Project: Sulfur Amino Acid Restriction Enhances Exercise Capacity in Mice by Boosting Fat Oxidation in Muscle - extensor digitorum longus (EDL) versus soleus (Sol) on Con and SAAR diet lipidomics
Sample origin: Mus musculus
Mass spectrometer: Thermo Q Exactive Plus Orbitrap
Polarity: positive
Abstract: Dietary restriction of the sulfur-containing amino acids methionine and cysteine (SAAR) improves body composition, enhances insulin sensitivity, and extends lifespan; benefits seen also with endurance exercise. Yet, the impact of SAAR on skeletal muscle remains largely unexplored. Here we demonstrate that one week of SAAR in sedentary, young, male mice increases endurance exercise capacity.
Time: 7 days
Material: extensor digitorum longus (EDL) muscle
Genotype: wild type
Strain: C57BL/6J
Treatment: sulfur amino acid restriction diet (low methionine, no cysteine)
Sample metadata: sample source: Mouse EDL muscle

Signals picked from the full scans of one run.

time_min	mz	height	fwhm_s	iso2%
15.63	795.551	1.3e6	18	-
15.63	772.620	7.7e5	12	-
15.63	740.555	7.4e5	19	-
15.63	496.233	6.4e5	15	-
15.63	767.555	5.2e5	17	-
15.63	788.521	3.5e5	17	-
15.65	809.566	1.3e6	19	-
15.65	823.582	1.3e6	21	-
15.65	774.636	1.2e6	12	-
15.65	800.536	9.5e5	19	-
15.65	497.243	3.9e5	10	-
15.65	309.067	3.5e5	12	-
15.65	665.094	3.3e5	12	-
15.65	864.626	3.0e5	21	-
15.68	704.558	2.5e6	15	-
15.68	664.007	1.9e6	18	7
15.68	363.171	1.8e6	11	-
15.68	387.135	1.4e6	12	-
15.68	704.636	1.2e6	12	-
15.68	775.639	9.7e5	10	-
15.68	791.576	9.2e5	18	-
15.68	695.499	7.5e5	14	-
15.68	311.104	6.1e5	8	-
15.68	763.898	5.5e5	12	-
15.68	679.573	5.4e5	10	-
15.68	739.524	4.0e5	15	-
15.68	591.347	3.8e5	8	-
15.70	761.528	2.3e6	24	-
15.70	307.109	2.2e6	12	-
15.70	499.260	2.1e6	11	-
15.70	443.197	1.9e6	12	-
15.70	555.323	1.8e6	11	-
15.70	687.439	1.3e6	18	-
15.70	694.494	9.3e5	22	-
15.70	749.902	7.4e5	14	-
15.70	611.385	7.2e5	7	-
15.70	818.583	5.7e5	15	-
15.70	761.500	5.2e5	11	-
15.70	739.573	4.7e5	10	-
15.72	754.543	2.0e6	18	-
15.72	822.578	2.0e6	21	-
15.72	747.513	1.5e6	19	-
15.72	749.536	1.0e6	21	-
15.72	836.593	9.6e5	21	-
15.72	801.534	7.6e5	18	-
15.72	789.531	6.4e5	17	-
15.72	802.536	6.4e5	15	-
15.72	892.693	6.2e5	21	-
15.72	663.252	5.2e5	10	-
15.72	794.584	5.0e5	19	-
15.72	806.619	5.0e5	19	-
15.72	735.903	4.2e5	11	-
15.75	796.563	2.5e6	19	17
15.75	794.546	1.8e6	18	-
15.75	809.649	1.2e6	18	-
15.75	701.409	7.5e5	11	-
15.75	684.490	6.3e5	12	-
15.75	633.401	5.8e5	6	-
15.75	817.696	4.8e5	10	-
15.77	663.995	2.2e6	12	12
15.77	778.552	1.9e6	17	-
15.77	738.522	7.1e5	19	-
15.77	681.040	3.6e5	17	-
15.77	851.611	2.7e5	24	-
15.79	808.563	2.4e6	18	-
15.79	790.630	2.0e6	13	-
15.79	782.649	2.0e6	11	-
15.79	804.568	1.4e6	19	-
15.79	662.900	1.1e6	10	-
15.79	822.599	5.8e5	10	-
15.79	711.519	5.4e5	19	-
15.79	751.210	5.2e5	17	-
15.79	817.563	4.5e5	13	-
15.79	765.244	3.7e5	13	-
15.79	786.520	3.6e5	19	-
15.79	940.851	3.1e5	7	-
15.79	661.824	2.8e5	10	-
15.79	737.180	2.8e5	11	-
15.82	662.916	1.5e6	7	-
15.82	775.544	1.1e6	24	-
15.82	523.435	8.5e5	10	-
15.82	791.556	5.2e5	14	-
15.82	920.725	5.0e5	22	-
15.82	794.612	4.3e5	13	-
15.82	648.427	3.6e5	12	-
15.82	754.618	3.5e5	8	-
15.82	609.382	3.4e5	14	-
15.82	798.599	3.2e5	15	-
15.82	824.585	3.0e5	18	-
15.84	822.641	1.3e6	11	-
15.84	667.612	8.2e5	46	-
15.84	787.515	5.4e5	19	-
15.84	918.738	4.0e5	15	-
15.84	842.628	3.5e5	8	-
15.86	826.675	2.5e6	15	12
15.86	562.555	1.3e6	10	-
15.86	964.780	8.7e5	13	-
15.86	686.571	7.3e5	6	-
15.86	310.310	4.7e5	17	-
15.86	811.604	4.7e5	25	-
